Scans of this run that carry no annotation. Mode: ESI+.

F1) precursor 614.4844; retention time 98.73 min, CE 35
#Product m/z|int [%]
288.8015|5
415.3174|6
539.3928|5
555.7189|5
567.7151|11
578.5060|5
582.6245|6
595.4789|15
597.2493|100

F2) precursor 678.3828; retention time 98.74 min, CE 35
#Product m/z|int [%]
361.2576|7
362.2597|11
377.1697|4
382.2670|5
423.4915|7
428.4711|7
429.3421|6
430.4151|4
431.4763|5
465.2860|8
487.5719|5
491.2927|10
501.3090|5
507.3527|13
530.4059|6
531.3292|6
601.4229|5
614.3188|5
617.0812|11
618.3738|9
619.6765|12
620.4274|6
631.4713|7
634.3658|7
641.5275|12
642.7464|13
659.4304|100
660.5457|51
661.5256|5

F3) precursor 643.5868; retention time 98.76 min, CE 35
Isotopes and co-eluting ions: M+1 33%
#Product m/z|int [%]
284.2144|5
309.1468|5
395.4208|5
407.1359|5
409.4059|4
429.4841|5
433.3345|5
439.0436|6
453.1450|8
454.9500|7
456.5049|5
459.3035|5
471.4866|6
475.3408|8
482.5590|4
495.4124|5
513.5895|10
514.5682|8
531.7061|7
541.6091|5
543.3592|5
543.9600|4
555.6058|9
562.3682|5
573.5980|5
583.3395|8
585.6804|6
594.3392|7
596.7874|23
597.6635|12
611.5095|6
614.7097|5
615.5917|5
624.7106|100
625.5886|88
626.3892|13

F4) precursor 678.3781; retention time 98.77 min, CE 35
#Product m/z|int [%]
377.3784|5
378.4244|7
403.3204|4
407.3532|6
419.4472|6
420.3989|5
428.2863|9
444.6906|4
447.3226|5
449.1509|7
451.5035|6
463.4014|6
465.4642|6
491.3915|11
495.4568|4
507.3107|4
523.6368|5
530.4056|6
532.6478|7
533.5207|4
547.7322|5
617.7324|7
618.5992|6
619.6291|11
641.5538|8
642.4118|11
659.4476|100
660.4864|56

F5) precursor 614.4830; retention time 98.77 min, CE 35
#Product m/z|int [%]
264.9469|6
415.3538|8
509.5555|7
539.4072|7
567.6864|9
568.4824|4
579.1453|4
581.5524|6
595.4904|23
596.6317|33
597.3168|100

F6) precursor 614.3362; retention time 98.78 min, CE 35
#Product m/z|int [%]
221.0723|6
230.8746|7
283.2245|5
290.9591|7
307.2975|5
315.2674|4
346.8997|10
377.3041|6
395.2953|7
415.3163|10
443.3278|5
467.4944|8
514.3846|4
553.4293|7
555.5450|15
565.4000|4
567.8167|17
569.2242|10
577.6544|7
583.5999|5
595.4755|41
596.6397|49
597.4625|100

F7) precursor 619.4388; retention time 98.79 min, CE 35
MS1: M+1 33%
#Product m/z|int [%]
331.2306|42
332.2950|9
369.4078|10
385.2869|11
389.3542|51
390.2393|15
405.3436|10
409.3032|100
410.4404|14
419.3190|9
427.2079|17
431.3853|9
447.4127|51
448.4688|26
461.3523|8
485.4257|31
501.5554|11
503.3605|13
505.4344|46
506.5704|21
517.4977|11
543.5279|15
545.4271|10
559.5486|16
560.8387|13
561.5987|33
563.5180|15
573.6415|11
574.5941|10
575.5262|9
576.4720|11
583.5966|11
591.5267|9
601.4821|85
602.4375|65
603.4872|12

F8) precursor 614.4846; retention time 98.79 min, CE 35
#Product m/z|int [%]
230.8430|7
237.1645|4
291.0899|4
309.2289|4
346.9094|8
415.3615|7
451.5087|4
553.4510|8
567.6249|7
569.6829|5
595.4219|12
596.4957|23
597.3947|100

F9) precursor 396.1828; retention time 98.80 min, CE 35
#Product m/z|int [%]
226.0431|92
350.3237|22
377.4533|27
378.1979|100

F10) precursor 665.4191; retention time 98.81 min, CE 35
#Product m/z|int [%]
277.3199|9
323.8524|5
335.2555|4
389.1587|5
391.3655|4
395.2451|5
419.5131|5
449.3509|5
450.4993|5
463.5085|8
513.3826|4
514.9593|5
521.6722|4
535.5670|14
551.6790|15
552.4841|42
576.5447|6
580.6873|4
591.4490|6
602.7358|4
603.4932|5
605.3384|14
607.4083|24
608.4890|100
609.6373|5
615.5558|7
619.7301|11
620.7873|8
621.6447|8
632.5200|6
633.4249|11
646.6223|63
647.4924|50
648.5649|11

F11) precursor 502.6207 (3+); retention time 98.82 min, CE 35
#Product m/z|int [%]
269.0428|9
309.8676|12
320.1418|24
333.3312|11
335.2491|13
342.3056|9
347.3323|9
358.2509|10
370.3600|14
373.0661|9
389.4073|10
390.8108|9
398.5019|11
402.2995|11
403.3336|9
405.3937|11
417.3234|9
418.3900|9
419.3079|54
434.7917|11
439.3409|14
443.4060|14
444.4832|45
445.5607|19
446.7035|9
447.4548|37
453.0654|18
456.3788|29
457.3239|16
461.3557|13
466.3218|11
467.2165|8
470.4291|28
471.2602|10
484.4465|100
485.2767|95

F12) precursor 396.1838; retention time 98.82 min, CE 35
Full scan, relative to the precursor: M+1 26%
#Product m/z|int [%]
174.0444|5
226.0327|99
337.2330|4
350.2772|21
378.2191|100

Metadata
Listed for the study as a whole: Petroselinum crispum, blank sample
MS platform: LTQ-FT (Thermo Fisher Scientific)
Run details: organism: Petroselinum crispum; tissue: root; cultivar: Paramount; treatment: cultivation shelf grown
Title: LC-MS analysis of parsley
Accession: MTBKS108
